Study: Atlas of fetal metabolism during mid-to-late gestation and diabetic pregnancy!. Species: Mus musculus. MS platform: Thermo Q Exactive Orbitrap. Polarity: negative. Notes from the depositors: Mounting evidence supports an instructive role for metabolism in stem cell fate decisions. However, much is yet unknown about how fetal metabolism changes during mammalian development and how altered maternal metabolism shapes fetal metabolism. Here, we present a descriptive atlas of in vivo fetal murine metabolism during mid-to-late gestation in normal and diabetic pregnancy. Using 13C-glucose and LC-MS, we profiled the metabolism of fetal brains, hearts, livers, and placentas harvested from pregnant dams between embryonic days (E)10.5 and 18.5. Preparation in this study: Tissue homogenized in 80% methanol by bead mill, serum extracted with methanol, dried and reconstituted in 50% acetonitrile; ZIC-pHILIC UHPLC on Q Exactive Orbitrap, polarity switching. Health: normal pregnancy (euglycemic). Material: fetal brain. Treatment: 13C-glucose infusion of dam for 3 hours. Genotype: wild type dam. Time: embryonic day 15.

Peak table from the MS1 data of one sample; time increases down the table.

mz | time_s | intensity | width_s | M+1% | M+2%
161.0030 | 1138 | 6.6e4 | 35 | - | -
574.6830 | 1138 | 6.5e4 | 52 | - | -
116.9649 | 1138 | 6.5e4 | 38 | - | -
236.8186 | 1138 | 6.5e4 | 24 | - | -
636.6835 | 1138 | 6.5e4 | 55 | - | -
116.9756 | 1138 | 6.3e4 | 41 | - | -
266.0096 | 1138 | 6.3e4 | 86 | - | -
198.8943 | 1138 | 5.8e4 | 28 | - | -
638.6817 | 1138 | 5.6e4 | 28 | - | -
154.8918 | 1138 | 5.5e4 | 21 | - | -
674.6391 | 1138 | 5.4e4 | 52 | - | -
612.6388 | 1138 | 4.8e4 | 45 | - | -
576.6809 | 1138 | 4.7e4 | 45 | - | -
119.0000 | 1138 | 4.6e4 | 31 | - | -
514.6809 | 1138 | 4.6e4 | 52 | - | -
676.6367 | 1138 | 4.5e4 | 34 | 55 | 53
154.9073 | 1138 | 4.5e4 | 21 | - | -
202.9001 | 1138 | 4.4e4 | 28 | - | -
115.0150 | 1138 | 4.4e4 | 34 | - | -
219.8808 | 1138 | 4.1e4 | 21 | - | -
314.8497 | 1138 | 4.0e4 | 69 | - | -
130.9736 | 1138 | 4.0e4 | 38 | - | -
97.9634 | 1138 | 3.8e4 | 34 | - | -
734.5765 | 1138 | 3.6e4 | 38 | - | -
141.9531 | 1138 | 3.6e4 | 34 | - | -
516.7180 | 1138 | 3.6e4 | 42 | - | -
222.0194 | 1138 | 3.4e4 | 38 | - | -
198.8755 | 1138 | 3.4e4 | 31 | - | -
401.7823 | 1138 | 3.3e4 | 31 | - | -
160.9387 | 1138 | 3.2e4 | 31 | - | -
508.7307 | 1138 | 3.2e4 | 52 | - | -
138.9211 | 1138 | 3.2e4 | 38 | - | -
244.8919 | 1138 | 3.2e4 | 31 | - | -
182.9485 | 1138 | 3.1e4 | 86 | - | -
500.7702 | 1138 | 3.1e4 | 14 | - | -
357.7930 | 1138 | 2.9e4 | 21 | - | -
440.7677 | 1138 | 2.9e4 | 21 | - | -
340.8285 | 1138 | 2.9e4 | 69 | - | -
303.8247 | 1138 | 2.9e4 | 24 | - | -
182.9090 | 1138 | 2.8e4 | 31 | - | -
220.8492 | 1138 | 2.8e4 | 34 | - | -
614.6370 | 1138 | 2.8e4 | 35 | - | -
158.9101 | 1138 | 2.7e4 | 24 | - | -
184.9510 | 1138 | 2.5e4 | 86 | - | -
566.6958 | 1138 | 2.5e4 | 32 | - | -
198.9224 | 1138 | 2.4e4 | 17 | - | -
118.9416 | 1138 | 2.2e4 | 34 | - | -
154.9003 | 1138 | 2.2e4 | 14 | - | -
95.9736 | 1138 | 2.2e4 | 41 | - | -
139.9553 | 1138 | 1.8e4 | 41 | - | -
362.8585 | 1138 | 1.7e4 | 18 | - | -
97.9822 | 1141 | 1.4e5 | 38 | - | -
116.9731 | 1141 | 1.2e5 | 34 | - | -
182.8976 | 1141 | 8.6e4 | 48 | - | -
160.8933 | 1141 | 8.4e4 | 34 | - | -
72.9516 | 1141 | 8.1e4 | 28 | - | -
198.8298 | 1141 | 5.7e4 | 28 | - | -
154.8630 | 1141 | 4.6e4 | 24 | - | -
134.9239 | 1141 | 3.2e4 | 34 | - | -
758.6204 | 1141 | 2.6e4 | 41 | - | -
834.5324 | 1141 | 2.3e4 | 38 | - | -
578.6843 | 1141 | 2.3e4 | 31 | - | -
117.9531 | 1141 | 2.1e4 | 62 | - | -
780.6019 | 1141 | 2.0e4 | 41 | - | -
190.8904 | 1141 | 2.0e4 | 21 | - | -
567.6952 | 1141 | 1.9e4 | 38 | - | -
160.9270 | 1145 | 5.4e4 | 38 | - | -
72.9622 | 1145 | 5.4e4 | 31 | - | -
243.9795 | 1145 | 4.0e4 | 355 | - | -
552.6749 | 1145 | 2.4e4 | 35 | - | -
636.6517 | 1145 | 2.1e4 | 31 | - | -
586.6731 | 1145 | 1.8e4 | 24 | - | -
220.9273 | 1145 | 1.8e4 | 48 | - | -
585.6735 | 1145 | 1.7e4 | 28 | - | -
627.6648 | 1145 | 1.7e4 | 38 | - | -
874.4847 | 1145 | 1.4e4 | 28 | - | -
116.9444 | 1148 | 2.2e5 | 28 | - | -
154.8938 | 1148 | 3.0e4 | 34 | - | -
736.6389 | 1148 | 2.6e4 | 48 | - | -
577.6865 | 1148 | 2.1e4 | 55 | - | -
158.9357 | 1148 | 1.8e4 | 66 | - | -
95.0030 | 1155 | 1.3e4 | 52 | - | -
183.0282 | 1158 | 7.1e4 | 41 | - | -
116.9253 | 1158 | 4.9e4 | 41 | - | -
160.9726 | 1158 | 3.9e4 | 48 | - | -
184.9892 | 1158 | 2.5e4 | 31 | - | -
94.9689 | 1158 | 2.0e4 | 73 | - | -
182.9923 | 1162 | 5.8e4 | 45 | - | -
160.8951 | 1162 | 1.7e4 | 27 | - | -
182.9349 | 1165 | 1.0e5 | 83 | - | -
702.6263 | 1165 | 1.3e4 | 34 | - | -
396.7944 | 1172 | 2.0e4 | 62 | - | -
116.9546 | 1176 | 4.0e4 | 24 | - | -
470.7596 | 1176 | 1.4e4 | 28 | - | -
281.2475 | 1176 | 1.2e4 | 73 | - | -
182.8959 | 1179 | 6.4e4 | 52 | - | -
182.9385 | 1179 | 4.4e4 | 14 | - | -
336.8077 | 1179 | 1.9e4 | 38 | - | -
272.8368 | 1179 | 1.6e4 | 34 | - | -
182.9883 | 1183 | 8.1e4 | 52 | - | -
183.0301 | 1183 | 6.0e4 | 24 | - | -
294.8503 | 1183 | 2.1e4 | 41 | - | -
380.8211 | 1183 | 2.0e4 | 41 | - | -
185.0281 | 1183 | 1.9e4 | 17 | - | -
370.8035 | 1183 | 1.7e4 | 59 | - | -
161.9432 | 1183 | 1.7e4 | 31 | - | -
270.8478 | 1183 | 1.3e4 | 31 | - | -
266.8917 | 1186 | 1.7e4 | 35 | - | -
190.8905 | 1186 | 1.4e4 | 41 | - | -
120.9707 | 1189 | 1.9e5 | 471 | - | -
298.8755 | 1189 | 3.2e4 | 34 | - | -
376.7981 | 1189 | 2.3e4 | 38 | - | -
178.9019 | 1189 | 1.4e4 | 224 | - | -
324.8548 | 1189 | 1.4e4 | 24 | - | -
254.8618 | 1193 | 4.4e4 | 79 | - | -
360.8240 | 1193 | 2.4e4 | 31 | - | -
210.9249 | 1197 | 5.6e4 | 38 | - | -
216.9299 | 1197 | 4.8e4 | 38 | - | -
278.8765 | 1197 | 3.3e4 | 28 | - | -
448.7877 | 1197 | 2.5e4 | 21 | - | -
320.8327 | 1197 | 2.1e4 | 38 | - | -
184.9517 | 1197 | 2.0e4 | 63 | - | -
95.0036 | 1197 | 1.6e4 | 76 | - | -
256.8625 | 1197 | 1.4e4 | 21 | - | -
364.8470 | 1197 | 1.4e4 | 21 | - | -
103.9974 | 1197 | 1.4e4 | 221 | - | -
442.7684 | 1197 | 1.4e4 | 31 | - | -
426.7944 | 1197 | 1.3e4 | 24 | - | -
326.8502 | 1200 | 6.9e4 | 31 | - | -
270.8922 | 1200 | 5.4e4 | 42 | - | -
344.8503 | 1200 | 2.8e4 | 45 | - | -
366.8426 | 1200 | 2.7e4 | 25 | - | -
282.9021 | 1200 | 2.4e4 | 32 | - | -
222.9097 | 1200 | 2.3e4 | 28 | - | -
386.8250 | 1200 | 1.7e4 | 24 | - | -
292.8740 | 1200 | 1.7e4 | 35 | - | -
174.9167 | 1200 | 1.5e4 | 49 | - | -
352.8399 | 1200 | 1.4e4 | 45 | - | -
192.9144 | 1200 | 1.4e4 | 49 | - | -
306.0020 | 1200 | 1.3e4 | 59 | - | -
238.8879 | 1203 | 4.9e4 | 66 | - | -
105.9343 | 1203 | 2.8e4 | 24 | - | -
250.9178 | 1203 | 2.3e4 | 35 | - | -
304.8593 | 1203 | 2.1e4 | 45 | - | -
432.8141 | 1203 | 1.5e4 | 24 | - | -
244.9048 | 1207 | 1.1e5 | 49 | - | -
392.8329 | 1207 | 1.9e4 | 52 | - | -
330.8585 | 1207 | 1.9e4 | 59 | - | -
350.8689 | 1207 | 1.7e4 | 63 | - | -
310.8841 | 1207 | 1.3e4 | 45 | - | -
182.9910 | 1210 | 7.7e4 | 32 | - | -
182.8976 | 1210 | 6.9e4 | 24 | - | -
310.8764 | 1210 | 4.7e4 | 63 | - | -
370.8511 | 1210 | 2.9e4 | 59 | - | -
288.8942 | 1210 | 2.8e4 | 173 | - | -
96.9585 | 1210 | 1.3e4 | 267 | - | -
327.9838 | 1214 | 1.4e4 | 70 | - | -
240.8887 | 1214 | 1.3e4 | 42 | - | -
182.9966 | 1217 | 2.3e4 | 35 | - | -
182.9559 | 1221 | 7.7e4 | 173 | - | -
266.9283 | 1221 | 2.2e4 | 163 | - | -
105.9343 | 1228 | 3.1e4 | 21 | - | -
182.9458 | 1228 | 2.7e4 | 46 | - | -
200.9561 | 1231 | 5.6e4 | 166 | - | -
234.9437 | 1235 | 3.4e4 | 166 | - | -
182.9798 | 1238 | 2.5e4 | 73 | - | -
138.9813 | 1238 | 1.5e4 | 227 | - | -
173.9687 | 1238 | 1.5e4 | 156 | - | -
272.9212 | 1238 | 1.2e4 | 90 | - | -
336.8667 | 1242 | 2.9e4 | 192 | - | -
178.9742 | 1242 | 2.4e4 | 166 | - | -
140.9765 | 1245 | 8.9e4 | 186 | - | -
254.9298 | 1245 | 1.8e4 | 153 | - | -
296.8813 | 1249 | 1.6e4 | 101 | - | -
300.9155 | 1249 | 1.4e4 | 156 | - | -
182.9544 | 1252 | 7.5e4 | 121 | - | -
224.9143 | 1252 | 1.6e4 | 142 | - | -
184.9512 | 1256 | 2.1e4 | 132 | - | -
312.9008 | 1256 | 1.9e4 | 162 | - | -
260.9227 | 1256 | 1.2e4 | 149 | - | -
194.9510 | 1259 | 1.1e5 | 162 | - | -
182.9559 | 1259 | 7.7e4 | 62 | - | -
294.9104 | 1259 | 4.1e4 | 159 | - | -
160.9633 | 1259 | 2.5e4 | 163 | - | -
171.9587 | 1259 | 1.3e4 | 179 | - | -
276.9005 | 1263 | 2.3e4 | 159 | - | -
158.9424 | 1266 | 2.2e4 | 166 | - | -
296.8814 | 1266 | 1.6e4 | 103 | - | -
376.8592 | 1270 | 3.1e4 | 169 | - | -
354.8772 | 1273 | 6.1e4 | 175 | - | -
410.8338 | 1273 | 1.3e4 | 166 | - | -
166.9559 | 1277 | 6.9e4 | 186 | - | -
134.9840 | 1277 | 5.9e4 | 166 | - | -
182.8959 | 1277 | 5.5e4 | 21 | - | -
370.8917 | 1277 | 1.3e4 | 153 | - | -
316.8914 | 1280 | 1.5e4 | 170 | - | -
232.9359 | 1280 | 1.3e4 | 185 | - | -
352.8932 | 1280 | 1.2e4 | 159 | - | -
133.0167 | 1284 | 1.5e4 | 217 | - | -
176.9405 | 1290 | 2.4e4 | 162 | - | -
78.9575 | 1290 | 1.8e4 | 244 | - | -
255.9176 | 1290 | 1.8e4 | 172 | - | -
118.9500 | 1294 | 1.7e4 | 182 | - | -
182.9374 | 1297 | 7.7e4 | 35 | - | -
184.9330 | 1297 | 2.9e4 | 117 | - | -
184.9885 | 1297 | 2.6e4 | 90 | - | -
94.9690 | 1297 | 1.7e4 | 138 | - | -
332.8950 | 1301 | 4.1e4 | 179 | - | -
184.8948 | 1301 | 1.5e4 | 41 | - | -
166.0603 | 1301 | 1.4e4 | 125 | - | -
168.9597 | 1304 | 3.7e4 | 163 | - | -
182.8980 | 1308 | 6.9e4 | 28 | - | -
154.9707 | 1308 | 3.6e4 | 156 | - | -
141.9648 | 1311 | 1.4e4 | 169 | - | -
172.9752 | 1311 | 1.3e4 | 142 | - | -
198.9482 | 1315 | 1.8e4 | 169 | - | -
194.9631 | 1315 | 1.7e4 | 156 | - | -
312.9090 | 1315 | 1.4e4 | 145 | - | -
182.9978 | 1318 | 2.3e4 | 38 | - | -
328.8867 | 1318 | 1.5e4 | 131 | - | -
288.0693 | 1318 | 1.4e4 | 159 | - | -
254.9181 | 1321 | 1.5e5 | 172 | - | -
114.0181 | 1321 | 1.8e4 | 217 | - | -
182.9558 | 1325 | 6.7e4 | 24 | - | -
137.0340 | 1325 | 2.2e4 | 173 | - | -
212.9492 | 1325 | 1.9e4 | 152 | - | -
107.0235 | 1325 | 1.9e4 | 86 | - | -
184.9527 | 1325 | 1.7e4 | 20 | - | -
315.8842 | 1325 | 1.6e4 | 179 | - | -
300.9032 | 1328 | 1.3e4 | 172 | - | -
394.8581 | 1328 | 1.3e4 | 165 | - | -
252.9429 | 1332 | 2.7e4 | 156 | - | -
232.9484 | 1332 | 2.3e4 | 156 | - | -
292.9152 | 1332 | 1.9e4 | 145 | - | -
388.8522 | 1335 | 1.6e4 | 170 | - | -
99.0185 | 1335 | 1.5e4 | 100 | - | -
154.9582 | 1338 | 5.7e4 | 186 | - | -
176.9345 | 1338 | 4.8e4 | 176 | - | -
125.0341 | 1338 | 3.0e4 | 107 | - | -
251.9462 | 1338 | 2.7e4 | 176 | - | -
184.9299 | 1338 | 1.9e4 | 41 | - | -
166.0603 | 1338 | 1.9e4 | 58 | - | -
276.9249 | 1338 | 1.8e4 | 159 | - | -
190.9175 | 1338 | 1.5e4 | 149 | - | -
148.9603 | 1342 | 2.6e4 | 149 | - | -
152.9820 | 1342 | 2.3e4 | 163 | - | -
192.9744 | 1342 | 1.6e4 | 156 | - | -
114.9500 | 1345 | 4.1e4 | 204 | - | -
183.0309 | 1345 | 3.9e4 | 20 | - | -
372.8750 | 1345 | 1.8e4 | 159 | - | -
108.0187 | 1345 | 1.3e4 | 93 | - | -
234.9316 | 1349 | 1.7e4 | 182 | - | -
90.9698 | 1356 | 2.2e5 | 197 | - | -
74.9923 | 1356 | 6.3e4 | 204 | - | -
134.9595 | 1356 | 5.4e4 | 183 | - | -
156.9416 | 1359 | 1.9e5 | 162 | - | -
222.9139 | 1359 | 1.2e5 | 159 | - | -
184.9664 | 1359 | 1.1e5 | 192 | - | -
140.9640 | 1359 | 1.1e5 | 162 | - | -
180.9567 | 1359 | 8.7e4 | 162 | - | -
246.9288 | 1359 | 6.0e4 | 159 | - | -
262.9068 | 1359 | 2.8e4 | 141 | - | -
268.0702 | 1359 | 2.6e4 | 145 | - | -
328.8774 | 1359 | 2.5e4 | 166 | - | -
158.9745 | 1359 | 2.3e4 | 159 | - | -
214.9325 | 1359 | 2.0e4 | 145 | - | -
306.8962 | 1359 | 2.0e4 | 159 | - | -
188.9532 | 1359 | 2.0e4 | 135 | - | -
256.8897 | 1359 | 2.0e4 | 145 | - | -
132.9827 | 1359 | 1.7e4 | 145 | - | -
288.8856 | 1359 | 1.6e4 | 149 | - | -
142.9616 | 1359 | 1.5e4 | 162 | - | -
284.0476 | 1359 | 1.3e4 | 89 | - | -
290.0158 | 1359 | 1.3e4 | 159 | - | -
206.9361 | 1359 | 1.2e4 | 155 | - | -
168.9473 | 1359 | 1.2e4 | 138 | - | -
122.9660 | 1363 | 2.1e5 | 186 | - | -
188.9379 | 1363 | 1.6e5 | 182 | - | -
106.0395 | 1363 | 1.1e5 | 86 | - | -
109.0392 | 1363 | 7.9e4 | 86 | - | -
206.9485 | 1363 | 6.6e4 | 182 | - | -
83.0235 | 1363 | 4.7e4 | 99 | - | -
136.0500 | 1363 | 4.7e4 | 82 | - | -
162.9588 | 1363 | 4.4e4 | 169 | - | -
294.9023 | 1363 | 3.7e4 | 169 | - | -
122.0344 | 1363 | 3.3e4 | 89 | - | -
148.0501 | 1363 | 2.9e4 | 86 | - | -
134.0344 | 1363 | 2.7e4 | 79 | - | -
113.0340 | 1363 | 2.5e4 | 110 | - | -
132.0551 | 1363 | 2.4e4 | 61 | - | -
97.0392 | 1363 | 2.3e4 | 110 | - | -
334.8940 | 1363 | 2.0e4 | 44 | - | -
95.0235 | 1363 | 1.9e4 | 144 | - | -
124.0500 | 1363 | 1.8e4 | 92 | - | -
110.0344 | 1363 | 1.7e4 | 141 | - | -
305.9930 | 1363 | 1.6e4 | 144 | - | -
82.0283 | 1363 | 1.5e4 | 169 | - | -
105.0442 | 1363 | 1.5e4 | 75 | - | -
107.0347 | 1363 | 1.5e4 | 109 | - | -
92.0239 | 1363 | 1.5e4 | 89 | - | -
175.0609 | 1363 | 1.4e4 | 51 | - | -
150.0657 | 1363 | 1.3e4 | 124 | - | -
164.0452 | 1363 | 1.3e4 | 89 | - | -
228.9309 | 1366 | 1.1e5 | 175 | - | -
290.0282 | 1366 | 5.0e4 | 186 | - | -
377.9813 | 1366 | 2.1e4 | 43 | - | -
184.9298 | 1366 | 1.8e4 | 24 | - | -
312.9133 | 1366 | 1.3e4 | 13 | - | -
154.9458 | 1369 | 1.5e5 | 26 | - | -
183.0279 | 1369 | 9.3e4 | 102 | - | -
314.8848 | 1369 | 9.2e4 | 179 | - | -
312.0100 | 1369 | 5.0e4 | 47 | - | -
195.9045 | 1369 | 4.1e4 | 26 | - | -
185.0264 | 1369 | 3.2e4 | 98 | - | -
272.0178 | 1369 | 3.1e4 | 182 | - | -
95.0032 | 1369 | 2.6e4 | 24 | - | -
117.9271 | 1369 | 2.6e4 | 30 | - | -
264.1595 | 1369 | 2.1e4 | 23 | - | -
498.8263 | 1369 | 1.5e4 | 30 | - | -
520.8074 | 1369 | 1.4e4 | 20 | - | -
311.2943 | 1369 | 1.4e4 | 58 | - | -
325.1829 | 1372 | 2.1e5 | 23 | 20 | -
328.9238 | 1372 | 1.8e5 | 186 | 15 | 11
174.9532 | 1372 | 6.8e4 | 30 | - | -
339.1984 | 1372 | 6.5e4 | 23 | 21 | -
272.8822 | 1372 | 4.8e4 | 26 | - | -
392.8619 | 1372 | 4.7e4 | 30 | - | -
414.8436 | 1372 | 3.7e4 | 26 | - | -
292.1909 | 1372 | 3.5e4 | 23 | - | -
499.1473 | 1372 | 2.7e4 | 20 | - | -
192.9101 | 1372 | 1.9e4 | 16 | - | -
361.2586 | 1372 | 1.7e4 | 23 | - | -
316.0436 | 1372 | 1.6e4 | 71 | - | -
155.9453 | 1372 | 1.6e4 | 30 | - | -
388.8903 | 1372 | 1.5e4 | 40 | - | -
114.9325 | 1372 | 1.4e4 | 20 | - | -
156.9535 | 1372 | 1.4e4 | 51 | - | -
299.2580 | 1372 | 1.3e4 | 40 | - | -
436.8243 | 1372 | 1.3e4 | 189 | - | -
406.9007 | 1376 | 1.7e5 | 26 | 21 | 12
232.9235 | 1376 | 1.4e5 | 26 | - | -
173.9561 | 1376 | 1.1e5 | 30 | 14 | -
490.8720 | 1376 | 1.1e5 | 20 | 9 | 75
297.1518 | 1376 | 9.2e4 | 23 | 19 | -
488.8752 | 1376 | 6.2e4 | 16 | - | -
235.1202 | 1376 | 5.7e4 | 23 | - | -
134.9715 | 1376 | 4.3e4 | 50 | - | -
494.8663 | 1376 | 3.9e4 | 16 | - | -
485.1319 | 1376 | 3.2e4 | 20 | - | -
318.9032 | 1376 | 3.1e4 | 16 | - | -
310.9010 | 1376 | 2.8e4 | 23 | - | -
95.0037 | 1376 | 2.5e4 | 31 | - | -
207.0107 | 1376 | 2.3e4 | 23 | - | -
221.1534 | 1376 | 2.2e4 | 23 | - | -
316.9060 | 1376 | 2.1e4 | 20 | - | -
233.9231 | 1376 | 2.0e4 | 26 | - | -
276.1958 | 1376 | 1.7e4 | 16 | - | -
428.8715 | 1376 | 1.6e4 | 13 | - | -
430.8697 | 1376 | 1.6e4 | 20 | - | -
148.9509 | 1376 | 1.4e4 | 16 | - | -
234.9205 | 1376 | 1.3e4 | 20 | - | -
166.0599 | 1376 | 1.3e4 | 20 | - | -
235.1804 | 1379 | 9.6e4 | 23 | 14 | -
189.1302 | 1379 | 7.0e4 | 20 | - | -
226.1799 | 1379 | 3.8e4 | 37 | - | -
247.1805 | 1379 | 3.5e4 | 20 | - | -
208.9333 | 1379 | 3.4e4 | 26 | - | -
160.0751 | 1379 | 2.5e4 | 16 | - | -
484.8774 | 1379 | 2.0e4 | 55 | - | -
248.1646 | 1379 | 1.9e4 | 23 | - | -
236.1647 | 1379 | 1.6e4 | 16 | - | -
210.9303 | 1379 | 1.6e4 | 20 | - | -
278.1863 | 1379 | 1.5e4 | 17 | - | -
195.1014 | 1379 | 1.5e4 | 26 | - | -
182.9996 | 1379 | 1.5e4 | 30 | - | -
329.2868 | 1379 | 1.3e4 | 17 | - | -
420.8528 | 1379 | 1.2e4 | 59 | - | -
235.9524 | 1382 | 5.8e4 | 37 | - | -
248.9721 | 1382 | 4.7e4 | 17 | - | -
205.1584 | 1382 | 4.0e4 | 24 | - | -
184.9866 | 1382 | 3.6e4 | 64 | - | -
94.9889 | 1382 | 3.1e4 | 44 | - | -
158.9101 | 1382 | 2.7e4 | 20 | - | -
160.9100 | 1382 | 2.6e4 | 31 | - | -
133.0642 | 1382 | 2.3e4 | 20 | - | -
105.9344 | 1382 | 2.3e4 | 40 | - | -
167.1175 | 1382 | 2.1e4 | 34 | - | -
313.9298 | 1382 | 1.5e4 | 34 | - | -
94.9696 | 1382 | 1.3e4 | 44 | - | -
191.0182 | 1385 | 7.3e4 | 48 | 23 | 23
411.0881 | 1385 | 6.6e4 | 59 | 21 | -
114.9347 | 1385 | 4.6e4 | 157 | - | -
163.1112 | 1385 | 2.6e4 | 17 | - | -
233.1899 | 1385 | 2.6e4 | 13 | - | -
123.9005 | 1385 | 2.2e4 | 45 | - | -
343.0619 | 1389 | 4.0e4 | 59 | - | -
166.0287 | 1389 | 2.1e4 | 37 | - | -
186.5165 | 1389 | 1.4e4 | 46 | - | -
118.0075 | 1389 | 1.3e4 | 276 | - | -
184.9311 | 1392 | 3.7e4 | 24 | - | -
